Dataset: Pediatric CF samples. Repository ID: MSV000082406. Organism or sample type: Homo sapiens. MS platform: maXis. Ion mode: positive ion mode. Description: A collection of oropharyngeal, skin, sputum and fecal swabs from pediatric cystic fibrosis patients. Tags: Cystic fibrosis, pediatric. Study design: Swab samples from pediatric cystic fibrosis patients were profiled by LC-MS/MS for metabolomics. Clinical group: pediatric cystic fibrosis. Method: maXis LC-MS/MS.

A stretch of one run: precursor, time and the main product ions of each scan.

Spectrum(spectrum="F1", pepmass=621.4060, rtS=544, x=np.array([337.102, 621.409, 338.108, 619.419, 239.022, 313.235, 393.198, 193.010, 323.139, 221.006, 195.020, 203.180, 279.059, 314.240]), abundance=np.array([1000, 666, 265, 211, 124, 123, 109, 101, 100, 97, 89, 88, 86, 83]))

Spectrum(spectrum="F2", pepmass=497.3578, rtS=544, x=np.array([497.364, 381.270, 109.099, 439.312, 423.276, 495.362, 95.086, 181.127, 261.103, 288.250, 245.137, 495.321, 165.057, 263.167]), abundance=np.array([1000, 911, 231, 229, 174, 171, 145, 142, 137, 134, 133, 127, 125, 121]))

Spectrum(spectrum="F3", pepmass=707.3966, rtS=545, x=np.array([365.135, 707.393, 705.379, 366.138, 337.102, 528.422, 151.115, 651.326, 401.290, 321.238, 145.102, 195.126, 352.075, 338.099]), abundance=np.array([1000, 460, 439, 315, 118, 81, 51, 50, 50, 48, 44, 44, 43, 43]))

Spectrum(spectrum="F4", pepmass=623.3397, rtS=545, x=np.array([623.334, 621.412, 337.109, 313.236, 338.103, 567.283, 357.266, 523.281, 169.124, 105.033, 447.191, 309.124, 437.227, 550.460]), abundance=np.array([1000, 836, 252, 248, 242, 206, 205, 176, 167, 136, 120, 117, 114, 107]))

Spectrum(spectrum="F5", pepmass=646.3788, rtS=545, x=np.array([643.391, 644.394, 267.014, 365.134, 285.022, 644.470, 643.480, 249.000, 313.017, 221.112, 311.005, 337.104, 369.081, 341.087]), abundance=np.array([1000, 641, 511, 335, 242, 242, 207, 204, 163, 131, 122, 119, 100, 97]))

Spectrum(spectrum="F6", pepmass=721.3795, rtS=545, x=np.array([721.375, 337.105, 338.105, 365.131, 199.138, 343.212, 717.467, 175.132, 366.131, 151.113, 718.445, 105.071, 719.519, 719.465]), abundance=np.array([1000, 490, 152, 128, 127, 118, 105, 102, 100, 89, 89, 86, 80, 78]))

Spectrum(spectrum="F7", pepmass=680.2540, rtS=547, x=np.array([365.134, 337.102, 366.138, 338.106, 367.137]), abundance=np.array([1000, 383, 201, 61, 35]))

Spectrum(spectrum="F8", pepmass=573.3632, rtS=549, x=np.array([257.027, 211.023, 365.127, 337.101, 171.029, 167.033, 165.023, 239.019, 258.029, 183.028, 229.036, 221.110, 235.250, 193.012]), abundance=np.array([1000, 201, 159, 134, 85, 81, 78, 75, 73, 60, 59, 53, 49, 48]))

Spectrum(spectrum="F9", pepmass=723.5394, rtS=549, x=np.array([721.378, 117.092, 233.171, 175.131, 337.108, 389.241, 338.113, 291.213, 553.448, 561.359, 331.214, 157.098, 365.134, 349.252]), abundance=np.array([1000, 604, 423, 319, 264, 206, 184, 179, 179, 151, 149, 142, 134, 126]))

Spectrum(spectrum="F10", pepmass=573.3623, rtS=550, x=np.array([257.030, 239.017, 211.025, 171.027, 183.029, 258.032, 167.038, 365.134, 165.017, 243.010, 571.397, 259.095, 313.087, 95.051]), abundance=np.array([1000, 306, 282, 230, 149, 133, 108, 76, 73, 73, 67, 60, 56, 55]))

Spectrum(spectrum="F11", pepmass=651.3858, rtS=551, x=np.array([337.104, 338.107, 278.990, 335.049, 207.007, 250.994, 232.981, 279.991, 297.001, 353.059, 409.112, 289.047, 335.094, 204.989]), abundance=np.array([1000, 306, 290, 153, 140, 114, 57, 57, 51, 50, 34, 34, 31, 30]))

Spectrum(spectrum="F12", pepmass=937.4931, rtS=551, x=np.array([595.345, 596.352, 937.481, 935.675, 594.329, 315.686, 313.929, 625.377, 593.319, 513.381, 189.109, 581.360, 597.351, 660.835]), abundance=np.array([1000, 307, 130, 92, 68, 67, 62, 56, 54, 51, 50, 50, 49, 49]))

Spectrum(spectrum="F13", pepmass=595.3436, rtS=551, x=np.array([593.328, 595.343, 537.268, 538.271, 481.199, 539.296, 391.211, 540.275, 519.259, 257.091, 259.032, 329.321, 297.276, 199.129]), abundance=np.array([1000, 981, 450, 112, 95, 89, 57, 47, 47, 46, 45, 45, 44, 43]))

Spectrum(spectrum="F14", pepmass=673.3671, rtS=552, x=np.array([673.369, 407.203, 279.124, 251.127, 617.306, 305.066, 543.230, 149.059, 195.064, 323.075, 281.028, 280.129, 223.060, 487.158]), abundance=np.array([1000, 665, 135, 115, 94, 89, 72, 72, 53, 52, 44, 41, 38, 37]))

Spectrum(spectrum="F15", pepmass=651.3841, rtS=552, x=np.array([337.104, 278.988, 207.006, 338.106, 335.049, 353.060, 409.122, 297.000, 250.997, 339.106, 263.064, 391.114, 410.125, 232.984]), abundance=np.array([1000, 785, 256, 148, 136, 124, 120, 99, 73, 63, 54, 53, 51, 50]))

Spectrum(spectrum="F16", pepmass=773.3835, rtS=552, x=np.array([773.385, 725.459, 771.517, 487.156, 133.084, 506.334, 365.138, 527.245, 699.320, 327.223, 292.232, 453.170, 483.355, 592.498]), abundance=np.array([1000, 173, 152, 145, 141, 129, 127, 127, 124, 93, 91, 89, 83, 81]))

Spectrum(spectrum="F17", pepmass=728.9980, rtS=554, x=np.array([729.003, 233.175, 447.288, 563.372, 726.514, 726.469, 505.330, 389.254, 291.215, 117.089, 621.418, 157.123, 726.556, 175.134]), abundance=np.array([1000, 348, 296, 262, 253, 230, 217, 213, 205, 182, 174, 173, 165, 156]))

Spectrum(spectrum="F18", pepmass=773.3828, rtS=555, x=np.array([773.384, 527.241, 338.105, 337.101, 177.110, 771.448, 365.136, 769.506, 771.512, 463.236, 770.502, 771.547, 227.131, 447.297]), abundance=np.array([1000, 152, 144, 137, 130, 126, 118, 115, 112, 101, 99, 96, 90, 88]))

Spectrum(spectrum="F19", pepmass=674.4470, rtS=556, x=np.array([323.076, 305.065, 379.137, 277.071, 365.136, 407.206, 435.205, 306.067, 351.140, 279.121, 295.080, 249.076, 251.126, 205.091]), abundance=np.array([1000, 829, 663, 344, 329, 305, 257, 249, 247, 236, 235, 205, 172, 164]))

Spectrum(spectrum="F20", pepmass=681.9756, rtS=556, x=np.array([679.400, 680.405, 365.136, 337.106, 366.140, 338.105, 680.476, 401.215, 271.076, 327.144, 402.223, 233.174, 203.127, 289.096]), abundance=np.array([1000, 571, 509, 258, 143, 109, 75, 68, 68, 59, 55, 52, 46, 45]))

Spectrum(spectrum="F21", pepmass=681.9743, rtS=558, x=np.array([365.135, 679.401, 680.403, 337.101, 366.138, 271.083, 197.008, 215.015, 509.399, 401.210, 345.158, 229.142, 327.144, 680.457]), abundance=np.array([1000, 589, 457, 416, 247, 189, 141, 135, 133, 115, 112, 101, 97, 93]))

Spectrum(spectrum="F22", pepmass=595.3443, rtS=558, x=np.array([595.344, 539.282, 258.030, 540.294, 465.203, 309.277, 257.028, 211.019, 537.277, 310.282, 259.029, 167.029, 200.133, 483.217]), abundance=np.array([1000, 183, 55, 50, 48, 42, 31, 27, 27, 26, 25, 23, 20, 19]))

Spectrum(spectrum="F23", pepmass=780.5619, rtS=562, x=np.array([780.557, 184.072, 777.404, 778.401, 778.553, 175.134, 337.103, 377.740, 117.090, 233.182, 270.717, 777.523, 357.773, 688.971]), abundance=np.array([1000, 344, 247, 238, 233, 144, 126, 115, 110, 103, 102, 101, 100, 94]))

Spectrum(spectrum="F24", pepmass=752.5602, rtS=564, x=np.array([175.132, 233.172, 186.123, 117.092, 349.259, 291.216, 447.294, 616.457, 505.336, 407.297, 679.448, 500.378, 244.169, 231.158]), abundance=np.array([1000, 728, 350, 348, 345, 307, 287, 248, 232, 217, 203, 201, 184, 173]))

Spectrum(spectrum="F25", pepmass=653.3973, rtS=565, x=np.array([337.102, 585.413, 586.414, 311.293, 651.472, 650.428, 651.401, 339.111, 227.128, 607.379, 312.302, 587.425, 651.361, 159.116]), abundance=np.array([1000, 459, 283, 276, 142, 116, 106, 104, 97, 83, 80, 79, 75, 72]))

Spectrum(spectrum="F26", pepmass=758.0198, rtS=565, x=np.array([758.016, 175.135, 233.176, 447.293, 273.182, 186.124, 755.544, 560.501, 157.122, 389.250, 117.092, 722.559, 621.413, 244.161]), abundance=np.array([1000, 453, 349, 328, 293, 281, 272, 246, 208, 208, 203, 182, 179, 159]))

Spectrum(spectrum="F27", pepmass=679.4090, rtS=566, x=np.array([365.133, 679.401, 337.101, 677.393, 366.134, 338.108, 133.101, 303.048, 177.113, 301.283, 321.062, 442.242, 379.151, 144.110]), abundance=np.array([1000, 756, 201, 151, 146, 133, 108, 102, 81, 75, 74, 73, 70, 68]))

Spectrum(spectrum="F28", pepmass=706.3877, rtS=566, x=np.array([365.135, 706.387, 704.488, 476.235, 703.482, 199.132, 366.143, 540.452, 703.435, 703.536, 249.107, 293.217, 703.377, 704.534]), abundance=np.array([1000, 510, 337, 301, 301, 297, 285, 261, 261, 261, 224, 219, 219, 219]))

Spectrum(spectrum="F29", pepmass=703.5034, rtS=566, x=np.array([703.500, 701.501, 321.062, 483.362, 365.138, 701.372, 701.438, 283.011, 650.310, 257.031, 323.070, 361.164, 585.408, 385.072]), abundance=np.array([1000, 860, 844, 789, 782, 670, 639, 633, 448, 421, 414, 386, 345, 343]))

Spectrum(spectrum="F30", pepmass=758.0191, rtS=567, x=np.array([758.021, 175.132, 233.178, 157.125, 755.541, 117.090, 215.143, 505.334, 389.254, 679.465, 447.292, 737.500, 563.389, 621.412]), abundance=np.array([1000, 426, 320, 292, 285, 272, 227, 224, 204, 179, 177, 177, 171, 160]))

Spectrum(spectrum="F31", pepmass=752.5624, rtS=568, x=np.array([175.133, 233.174, 291.214, 117.091, 447.293, 157.123, 186.124, 367.273, 349.256, 505.326, 389.246, 523.383, 204.154, 465.341]), abundance=np.array([1000, 619, 365, 320, 278, 259, 233, 230, 203, 201, 195, 176, 173, 172]))

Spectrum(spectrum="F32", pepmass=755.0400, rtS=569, x=np.array([175.132, 233.176, 117.090, 215.144, 157.121, 186.125, 407.301, 115.076, 291.213, 505.336, 389.251, 621.422, 563.380, 309.222]), abundance=np.array([1000, 861, 785, 560, 509, 439, 435, 419, 408, 352, 325, 289, 286, 268]))

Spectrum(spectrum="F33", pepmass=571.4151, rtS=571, x=np.array([571.416, 569.435, 181.050, 337.098, 261.109, 301.072, 421.255, 153.055, 133.085, 109.107, 347.157, 188.042, 253.927, 211.132]), abundance=np.array([1000, 172, 138, 127, 104, 102, 93, 92, 91, 86, 84, 81, 70, 69]))

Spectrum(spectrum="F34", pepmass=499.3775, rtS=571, x=np.array([499.376, 497.359, 184.103, 399.191, 221.130, 467.364, 263.155, 185.128, 109.100, 150.134, 496.345, 441.350, 347.257]), abundance=np.array([1000, 138, 76, 69, 67, 65, 63, 60, 59, 53, 48, 46, 44]))

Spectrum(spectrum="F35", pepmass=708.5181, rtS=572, x=np.array([365.135, 705.390, 87.045, 706.382, 366.144, 532.476, 705.493, 509.389, 482.267, 231.233, 287.212, 325.194, 705.457, 184.151]), abundance=np.array([1000, 849, 365, 333, 271, 230, 227, 211, 191, 190, 183, 175, 173, 162]))

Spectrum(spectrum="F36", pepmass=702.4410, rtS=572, x=np.array([295.007, 313.015, 369.080, 223.022, 267.012, 296.016, 249.003, 314.021, 425.142, 481.205, 370.086, 365.136, 331.042, 651.331]), abundance=np.array([1000, 626, 429, 230, 188, 148, 122, 117, 104, 102, 94, 82, 68, 61]))

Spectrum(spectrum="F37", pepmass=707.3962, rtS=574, x=np.array([707.395, 651.334, 365.134, 577.263, 705.379, 652.334, 366.140, 505.278, 315.020, 296.015, 595.267, 333.037, 295.008, 369.075]), abundance=np.array([1000, 183, 115, 51, 51, 45, 33, 32, 26, 25, 23, 22, 21, 20]))

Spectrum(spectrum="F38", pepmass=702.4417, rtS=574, x=np.array([295.009, 313.018, 369.083, 425.143, 223.023, 296.008, 249.003, 702.446, 267.013, 370.085, 315.017, 351.072, 276.993, 221.008]), abundance=np.array([1000, 750, 230, 169, 162, 136, 126, 115, 100, 86, 72, 65, 63, 62]))

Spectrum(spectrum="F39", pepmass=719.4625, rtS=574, x=np.array([719.468, 423.201, 311.079, 265.002, 367.066, 337.102, 717.454, 311.001, 367.133, 283.009, 255.014, 531.373, 397.215, 621.320]), abundance=np.array([1000, 322, 265, 240, 182, 180, 176, 167, 160, 154, 131, 129, 129, 112]))

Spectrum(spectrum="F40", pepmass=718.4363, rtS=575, x=np.array([423.200, 265.000, 227.125, 531.373, 525.268, 337.104, 497.273, 237.003, 193.014, 267.082, 311.074, 339.069, 239.021, 509.376]), abundance=np.array([1000, 586, 512, 497, 438, 433, 390, 367, 346, 308, 306, 295, 280, 278]))

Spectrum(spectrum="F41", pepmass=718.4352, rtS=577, x=np.array([333.039, 311.074, 265.998, 477.318, 367.136, 395.132, 283.009, 337.102, 389.102, 321.064, 241.103, 293.059, 715.548, 423.189]), abundance=np.array([1000, 502, 445, 445, 404, 394, 392, 382, 377, 356, 355, 333, 326, 319]))

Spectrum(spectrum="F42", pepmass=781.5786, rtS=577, x=np.array([779.451, 175.133, 233.174, 117.090, 273.185, 465.343, 157.120, 679.447, 365.141, 779.532, 439.340, 337.098, 291.220, 184.073]), abundance=np.array([1000, 624, 569, 294, 266, 242, 237, 237, 229, 222, 212, 206, 203, 199]))

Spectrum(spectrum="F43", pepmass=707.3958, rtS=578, x=np.array([707.396, 651.333, 577.261, 365.135, 652.335, 333.035, 315.030, 297.022, 578.262, 653.344, 521.202, 633.325, 595.274, 313.018]), abundance=np.array([1000, 141, 61, 55, 49, 42, 34, 33, 28, 25, 23, 21, 20, 19]))

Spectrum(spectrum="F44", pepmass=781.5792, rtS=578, x=np.array([175.133, 117.091, 233.172, 563.375, 291.215, 779.456, 349.254, 244.163, 407.298, 215.163, 523.382, 273.190, 157.125, 204.156]), abundance=np.array([1000, 906, 818, 552, 517, 426, 410, 386, 380, 357, 351, 346, 315, 289]))

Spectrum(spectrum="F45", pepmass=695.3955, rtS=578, x=np.array([695.399, 621.326, 693.474, 492.382, 383.247, 693.533, 309.188, 521.274, 506.364, 399.235, 595.336, 491.359, 693.405, 173.119]), abundance=np.array([1000, 136, 127, 119, 101, 92, 86, 85, 79, 78, 77, 76, 70, 64]))

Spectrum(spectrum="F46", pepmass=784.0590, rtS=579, x=np.array([175.133, 233.174, 186.125, 117.092, 291.218, 204.151, 563.384, 447.293, 781.576, 389.245, 621.418, 157.123, 784.067, 782.508]), abundance=np.array([1000, 1000, 710, 615, 562, 502, 446, 443, 373, 358, 337, 329, 327, 320]))

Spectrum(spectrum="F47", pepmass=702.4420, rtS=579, x=np.array([315.033, 297.023, 295.007, 313.017, 249.001, 371.094, 223.024, 267.012, 225.039, 316.037, 251.018, 296.010, 333.039, 427.160]), abundance=np.array([1000, 965, 535, 312, 263, 243, 178, 169, 161, 143, 129, 127, 123, 111]))

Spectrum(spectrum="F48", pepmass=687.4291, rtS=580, x=np.array([297.024, 315.033, 298.026, 295.008, 225.034, 251.019, 301.017, 223.025, 207.027, 283.003, 333.040, 267.012, 249.003, 685.468]), abundance=np.array([1000, 923, 289, 228, 214, 204, 200, 185, 147, 132, 110, 106, 104, 99]))

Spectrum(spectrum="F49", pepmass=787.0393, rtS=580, x=np.array([787.037, 233.173, 117.091, 505.330, 784.575, 447.290, 175.133, 679.466, 621.420, 389.254, 503.319, 273.181, 784.463, 115.075]), abundance=np.array([1000, 294, 287, 271, 236, 233, 206, 184, 183, 181, 157, 143, 126, 126]))

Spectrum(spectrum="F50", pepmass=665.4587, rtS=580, x=np.array([665.460, 599.431, 663.410, 663.471, 409.218, 199.131, 239.157, 662.393, 337.101, 369.224, 365.132, 477.350, 600.428, 410.224]), abundance=np.array([1000, 283, 267, 237, 161, 103, 100, 95, 93, 87, 85, 85, 78, 66]))

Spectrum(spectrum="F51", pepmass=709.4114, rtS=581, x=np.array([709.411, 707.395, 653.348, 651.336, 579.277, 654.350, 365.132, 652.345, 297.023, 580.279, 315.031, 595.266, 577.265, 607.340]), abundance=np.array([1000, 341, 88, 42, 42, 28, 27, 20, 17, 14, 13, 13, 13, 12]))

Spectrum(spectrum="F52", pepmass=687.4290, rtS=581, x=np.array([297.021, 315.032, 225.038, 371.098, 251.018, 298.025, 269.029, 295.005, 316.035, 685.506, 313.019, 223.023, 279.014, 197.045]), abundance=np.array([1000, 639, 196, 175, 140, 128, 92, 83, 79, 60, 58, 55, 53, 51]))

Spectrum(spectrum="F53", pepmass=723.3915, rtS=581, x=np.array([723.390, 667.331, 668.332, 611.271, 721.413, 599.422, 423.200, 721.463, 337.103, 555.203, 333.029, 424.204, 612.266, 556.209]), abundance=np.array([1000, 180, 56, 45, 26, 26, 21, 19, 15, 15, 14, 14, 12, 12]))

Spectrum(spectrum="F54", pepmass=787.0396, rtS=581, x=np.array([787.037, 447.291, 679.464, 389.249, 186.122, 117.092, 784.553, 563.378, 621.417, 175.131, 505.333, 233.175, 302.206, 244.166]), abundance=np.array([1000, 389, 334, 334, 325, 323, 295, 278, 267, 249, 230, 221, 199, 196]))

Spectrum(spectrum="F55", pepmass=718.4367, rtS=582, x=np.array([423.200, 323.147, 239.091, 367.139, 424.203, 497.270, 311.076, 295.155, 349.128, 237.003, 324.149, 293.067, 283.006, 239.020]), abundance=np.array([1000, 598, 522, 397, 374, 320, 266, 251, 199, 152, 147, 143, 141, 139]))

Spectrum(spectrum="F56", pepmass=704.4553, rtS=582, x=np.array([297.023, 315.033, 295.008, 337.103, 313.021, 371.097, 365.133, 267.014, 249.002, 251.018, 316.038, 333.032, 298.023, 651.328]), abundance=np.array([1000, 818, 302, 261, 174, 154, 145, 145, 139, 126, 120, 108, 108, 101]))

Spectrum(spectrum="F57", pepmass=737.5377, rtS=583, x=np.array([365.136, 366.140, 413.263, 735.432, 599.418, 227.233, 117.089, 737.546, 275.234, 367.137, 398.389, 233.171, 435.293, 261.162]), abundance=np.array([1000, 290, 287, 180, 116, 94, 84, 79, 60, 59, 58, 57, 52, 49]))

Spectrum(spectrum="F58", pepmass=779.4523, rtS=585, x=np.array([779.455, 175.132, 233.173, 117.090, 157.120, 367.269, 447.295, 115.076, 309.227, 505.331, 291.214, 679.465, 387.230, 173.114]), abundance=np.array([1000, 456, 403, 387, 362, 241, 210, 186, 184, 164, 162, 157, 135, 126]))

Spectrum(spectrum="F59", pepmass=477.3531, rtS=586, x=np.array([477.352, 149.130, 137.129, 123.082, 161.129, 109.071, 135.115, 173.064, 185.130, 128.115, 137.096, 93.073, 187.151, 95.084]), abundance=np.array([1000, 72, 53, 51, 49, 48, 44, 44, 43, 42, 40, 39, 39, 38]))

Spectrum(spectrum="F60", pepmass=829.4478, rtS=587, x=np.array([829.449, 309.275, 365.128, 756.363, 826.612, 827.603, 184.890, 489.348, 827.505, 825.538, 484.382, 413.276, 336.249, 493.404]), abundance=np.array([1000, 229, 156, 99, 97, 87, 79, 77, 77, 77, 71, 71, 69, 68]))

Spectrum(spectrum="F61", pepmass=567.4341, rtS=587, x=np.array([248.127, 266.135, 202.122, 220.132, 565.414, 221.117, 267.140, 249.129, 193.115, 230.118, 131.082, 121.064, 251.130, 143.089]), abundance=np.array([1000, 975, 576, 295, 206, 193, 175, 127, 111, 109, 100, 98, 98, 96]))

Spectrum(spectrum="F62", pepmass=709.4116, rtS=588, x=np.array([709.412, 365.134, 653.345, 707.476, 707.388, 579.275, 337.101, 297.030, 366.140, 133.086, 580.274, 654.355, 165.136, 316.037]), abundance=np.array([1000, 169, 110, 102, 93, 67, 57, 57, 51, 37, 31, 30, 21, 21]))

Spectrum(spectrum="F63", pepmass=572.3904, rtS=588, x=np.array([572.392, 460.267, 266.136, 248.128, 400.241, 461.279, 512.372, 337.108, 348.139, 570.437, 149.057, 175.109, 317.167, 569.431]), abundance=np.array([1000, 277, 219, 200, 196, 161, 159, 155, 146, 135, 116, 113, 112, 110]))

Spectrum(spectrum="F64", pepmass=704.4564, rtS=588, x=np.array([297.023, 365.134, 315.032, 371.095, 225.037, 337.104, 269.028, 227.125, 497.381, 251.022, 298.020, 316.042, 333.044, 701.501]), abundance=np.array([1000, 868, 642, 281, 228, 186, 149, 125, 123, 115, 110, 108, 108, 102]))

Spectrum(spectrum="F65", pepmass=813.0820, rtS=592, x=np.array([175.134, 233.173, 117.089, 291.215, 447.290, 389.254, 273.187, 244.169, 270.707, 349.257, 811.104, 813.090, 262.704, 564.377]), abundance=np.array([1000, 805, 632, 382, 357, 309, 289, 265, 217, 200, 189, 187, 183, 178]))

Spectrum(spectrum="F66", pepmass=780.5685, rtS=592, x=np.array([175.132, 233.176, 505.329, 117.089, 157.123, 500.385, 115.074, 291.212, 563.378, 195.143, 206.138, 737.503, 234.175, 503.316]), abundance=np.array([1000, 972, 606, 582, 537, 478, 398, 362, 346, 335, 300, 299, 288, 273]))

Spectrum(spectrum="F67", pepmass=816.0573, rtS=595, x=np.array([816.064, 813.587, 186.123, 175.133, 505.330, 679.453, 233.173, 117.091, 595.274, 215.143, 813.085, 621.418, 273.183, 563.376]), abundance=np.array([1000, 688, 413, 333, 327, 310, 293, 282, 262, 259, 247, 238, 219, 214]))

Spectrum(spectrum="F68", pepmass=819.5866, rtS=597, x=np.array([816.061, 816.555, 815.560, 817.053, 817.559, 175.132, 507.397, 483.223, 291.220, 215.161, 817.684, 285.203, 409.086, 640.547]), abundance=np.array([1000, 648, 556, 221, 173, 93, 87, 75, 72, 72, 70, 66, 56, 54]))

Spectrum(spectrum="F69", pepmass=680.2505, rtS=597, x=np.array([365.135, 337.102, 366.137, 677.478, 338.110, 678.446, 367.139, 283.264, 243.098, 227.196, 321.176]), abundance=np.array([1000, 525, 261, 125, 95, 62, 43, 41, 39, 34, 31]))

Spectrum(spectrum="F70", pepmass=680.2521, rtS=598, x=np.array([365.134, 337.102, 366.138, 677.457, 338.107, 367.136, 243.102, 678.490]), abundance=np.array([1000, 336, 227, 90, 68, 46, 43, 42]))

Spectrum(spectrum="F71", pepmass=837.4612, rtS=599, x=np.array([837.464, 835.574, 337.104, 311.294, 291.227, 133.087, 189.112, 735.396, 833.613, 834.643, 533.380, 240.238, 521.373, 195.146]), abundance=np.array([1000, 176, 168, 121, 111, 108, 108, 98, 97, 97, 93, 92, 87, 82]))

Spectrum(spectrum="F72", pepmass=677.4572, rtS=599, x=np.array([365.136, 337.104, 677.460, 366.139, 338.109, 421.218, 675.461, 505.341, 674.468, 489.361, 367.136, 109.102, 227.135, 422.213]), abundance=np.array([1000, 691, 565, 250, 119, 110, 100, 88, 78, 49, 46, 40, 39, 39]))

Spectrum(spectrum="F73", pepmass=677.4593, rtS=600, x=np.array([365.134, 677.459, 337.105, 366.140, 675.499, 421.221, 338.111, 505.352, 227.131, 489.351, 277.211, 611.429]), abundance=np.array([1000, 517, 362, 112, 86, 69, 53, 45, 40, 38, 37, 30]))

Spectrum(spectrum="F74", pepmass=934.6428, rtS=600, x=np.array([527.298, 471.236, 693.365, 581.238, 749.428, 415.170, 694.368, 637.307, 528.300, 638.306, 472.242, 732.409, 731.413, 675.349]), abundance=np.array([1000, 759, 609, 606, 559, 529, 453, 357, 288, 273, 265, 265, 252, 229]))

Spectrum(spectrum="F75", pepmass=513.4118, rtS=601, x=np.array([513.411, 511.391, 111.070, 163.075, 443.299, 297.240, 193.107, 444.342, 133.104, 151.079, 177.119, 193.121, 147.113, 261.144]), abundance=np.array([1000, 103, 86, 74, 74, 68, 64, 62, 60, 60, 60, 60, 58, 53]))

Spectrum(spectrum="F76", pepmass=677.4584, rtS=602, x=np.array([365.134, 337.105, 677.466, 366.136, 675.476, 674.513, 233.077, 489.357, 227.122, 490.346, 466.385, 267.275, 675.541, 227.198]), abundance=np.array([1000, 426, 370, 160, 97, 81, 52, 51, 50, 45, 42, 42, 40, 40]))

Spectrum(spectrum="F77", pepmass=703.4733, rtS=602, x=np.array([703.475, 365.134, 701.519, 195.098, 531.358, 337.106, 366.136, 540.459, 701.462, 421.231, 299.058, 173.116, 359.029, 419.232]), abundance=np.array([1000, 412, 264, 220, 196, 145, 144, 134, 129, 121, 115, 109, 109, 106]))

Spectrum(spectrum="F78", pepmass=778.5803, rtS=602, x=np.array([175.133, 465.368, 337.101, 117.091, 776.620, 389.258, 563.369, 157.122, 775.484, 775.592, 447.298, 233.171, 679.458, 115.072]), abundance=np.array([1000, 964, 955, 937, 924, 710, 677, 663, 632, 600, 577, 548, 533, 512]))

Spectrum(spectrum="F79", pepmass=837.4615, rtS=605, x=np.array([837.460, 835.479, 835.576, 834.622, 781.412, 537.268, 538.273, 175.130, 337.237, 539.282, 433.208, 435.202, 425.305, 835.668]), abundance=np.array([1000, 238, 72, 62, 50, 45, 43, 41, 38, 36, 35, 33, 30, 28]))

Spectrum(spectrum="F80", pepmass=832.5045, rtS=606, x=np.array([537.269, 639.339, 640.332, 309.280, 481.201, 829.637, 367.033, 435.203, 407.132, 830.575, 377.084, 351.072, 321.033, 335.141]), abundance=np.array([1000, 537, 321, 292, 261, 254, 253, 228, 211, 204, 172, 165, 149, 147]))

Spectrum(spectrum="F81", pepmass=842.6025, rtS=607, x=np.array([842.603, 839.464, 233.174, 838.462, 840.465, 117.093, 175.132, 186.124, 727.422, 840.589, 840.630, 447.309, 737.497, 99.082]), abundance=np.array([1000, 882, 847, 811, 693, 674, 545, 467, 426, 368, 364, 349, 330, 321]))

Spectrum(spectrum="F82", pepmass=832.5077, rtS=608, x=np.array([537.269, 639.338, 538.272, 640.336, 481.206, 435.201, 509.195, 509.267, 641.348, 367.033, 351.071, 510.289, 830.605, 829.634]), abundance=np.array([1000, 658, 332, 259, 203, 175, 144, 140, 131, 105, 102, 101, 101, 92]))

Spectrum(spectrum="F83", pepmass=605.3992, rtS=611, x=np.array([605.395, 225.072, 171.139, 603.415, 545.383, 208.067, 365.132, 493.271, 281.128, 207.064, 433.248, 189.051, 381.158, 435.259]), abundance=np.array([1000, 381, 200, 193, 186, 158, 155, 95, 94, 80, 78, 76, 72, 70]))

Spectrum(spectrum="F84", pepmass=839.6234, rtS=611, x=np.array([175.132, 233.173, 117.091, 291.215, 157.122, 837.459, 186.124, 215.146, 839.624, 679.457, 244.163, 563.374, 262.192, 273.183]), abundance=np.array([1000, 709, 709, 462, 458, 458, 361, 361, 337, 327, 312, 306, 288, 269]))

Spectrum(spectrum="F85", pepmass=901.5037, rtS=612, x=np.array([901.505, 898.646, 899.675, 467.305, 588.547, 561.255, 477.340, 199.167, 899.638, 899.553, 433.051, 831.556, 551.231, 89.061]), abundance=np.array([1000, 74, 71, 51, 49, 49, 44, 42, 41, 37, 36, 35, 33, 33]))

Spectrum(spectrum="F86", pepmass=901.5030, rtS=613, x=np.array([901.504, 899.574, 199.169, 473.349, 732.377, 899.638, 635.388, 125.096, 224.169, 307.259, 899.769, 218.121, 471.342, 175.152]), abundance=np.array([1000, 82, 53, 49, 47, 40, 40, 39, 36, 35, 34, 33, 33, 31]))

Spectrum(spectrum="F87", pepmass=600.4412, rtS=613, x=np.array([225.074, 317.171, 207.067, 264.121, 161.059, 179.069, 318.180, 378.189, 189.055, 238.151, 319.189, 105.069, 133.064, 153.090]), abundance=np.array([1000, 564, 153, 146, 114, 108, 85, 84, 81, 79, 77, 76, 73, 69]))

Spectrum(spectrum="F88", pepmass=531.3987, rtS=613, x=np.array([275.162, 276.164, 166.139, 147.121, 276.218, 159.111, 233.120, 416.331, 158.963, 263.158, 275.214, 215.128, 270.956, 391.319]), abundance=np.array([1000, 177, 106, 98, 92, 88, 85, 82, 79, 79, 72, 70, 68, 68]))

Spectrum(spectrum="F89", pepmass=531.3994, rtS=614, x=np.array([275.160, 261.143, 249.148, 83.054, 107.086, 127.105, 135.086, 276.217, 191.141, 105.035, 213.142, 83.084, 185.160, 183.135]), abundance=np.array([1000, 113, 111, 103, 102, 96, 95, 85, 81, 76, 76, 74, 69, 66]))

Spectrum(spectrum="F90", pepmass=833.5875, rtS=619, x=np.array([517.384, 337.105, 518.387, 519.377, 830.633, 831.632, 829.643, 175.131, 117.090, 233.168, 831.519, 830.565, 829.586, 830.062]), abundance=np.array([1000, 386, 318, 245, 244, 234, 192, 177, 166, 162, 140, 133, 130, 115]))

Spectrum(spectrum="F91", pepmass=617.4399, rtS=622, x=np.array([617.438, 615.431, 333.167, 614.439, 412.362, 615.484, 334.168, 89.062, 310.193, 331.153, 269.227, 123.094, 222.078, 335.210]), abundance=np.array([1000, 128, 125, 115, 100, 99, 91, 69, 66, 62, 61, 57, 57, 57]))
